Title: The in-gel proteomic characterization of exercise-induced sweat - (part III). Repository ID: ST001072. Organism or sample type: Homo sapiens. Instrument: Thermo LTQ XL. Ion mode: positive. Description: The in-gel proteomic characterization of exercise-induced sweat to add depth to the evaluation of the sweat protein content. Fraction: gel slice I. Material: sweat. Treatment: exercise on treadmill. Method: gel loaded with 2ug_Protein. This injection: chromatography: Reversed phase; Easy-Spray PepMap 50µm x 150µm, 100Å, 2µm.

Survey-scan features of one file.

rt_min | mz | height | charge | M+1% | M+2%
19.55 | 602.715 | 1.5e4 | - | - | -
19.80 | 566.241 | 2.4e4 | - | - | -
19.80 | 802.368 | 2.1e4 | - | - | -
19.80 | 759.384 | 1.8e4 | - | - | -
19.80 | 650.348 | 9.1e3 | - | - | -
19.92 | 743.042 | 3.9e4 | 3 | 110 | -
19.92 | 638.977 | 2.8e4 | - | - | -
19.92 | 731.329 | 2.8e4 | - | - | -
19.92 | 709.695 | 2.4e4 | - | - | -
19.92 | 605.619 | 2.1e4 | - | - | -
19.92 | 821.359 | 1.9e4 | - | - | -
19.92 | 679.326 | 1.2e4 | - | - | -
20.28 | 660.293 | 2.1e4 | 1 | 34 | -
20.28 | 851.423 | 1.4e4 | - | - | -
20.28 | 500.060 | 1.2e4 | - | - | -
20.28 | 712.363 | 1.1e4 | - | - | -
20.28 | 665.276 | 9.9e3 | - | - | -
20.28 | 588.991 | 9.6e3 | - | - | -
20.28 | 435.019 | 8.5e3 | - | - | -
20.41 | 635.814 | 4.7e4 | - | - | -
20.41 | 987.450 | 4.3e4 | - | - | -
20.41 | 598.314 | 3.9e4 | 3 | 117 | -
20.41 | 595.314 | 3.9e4 | 3 | 61 | -
20.41 | 824.387 | 3.3e4 | 1 | 41 | -
20.41 | 795.415 | 2.9e4 | 1 | 53 | -
20.41 | 723.340 | 2.8e4 | - | - | -
20.41 | 497.280 | 1.4e4 | - | - | -
20.54 | 843.942 | 4.6e4 | 2 | 67 | -
20.54 | 588.009 | 4.1e4 | - | - | -
20.54 | 746.890 | 2.4e4 | - | - | -
20.54 | 708.973 | 2.3e4 | - | - | -
20.54 | 596.955 | 8.5e3 | - | - | -
20.67 | 698.864 | 1.2e4 | - | - | -
20.79 | 621.022 | 4.0e4 | - | - | -
20.79 | 594.979 | 2.5e4 | - | - | -
20.79 | 709.348 | 2.0e4 | - | - | -
20.79 | 724.936 | 1.9e4 | - | - | -
20.79 | 638.312 | 1.9e4 | - | - | -
20.79 | 630.955 | 1.9e4 | - | - | -
20.79 | 496.959 | 1.6e4 | - | - | -
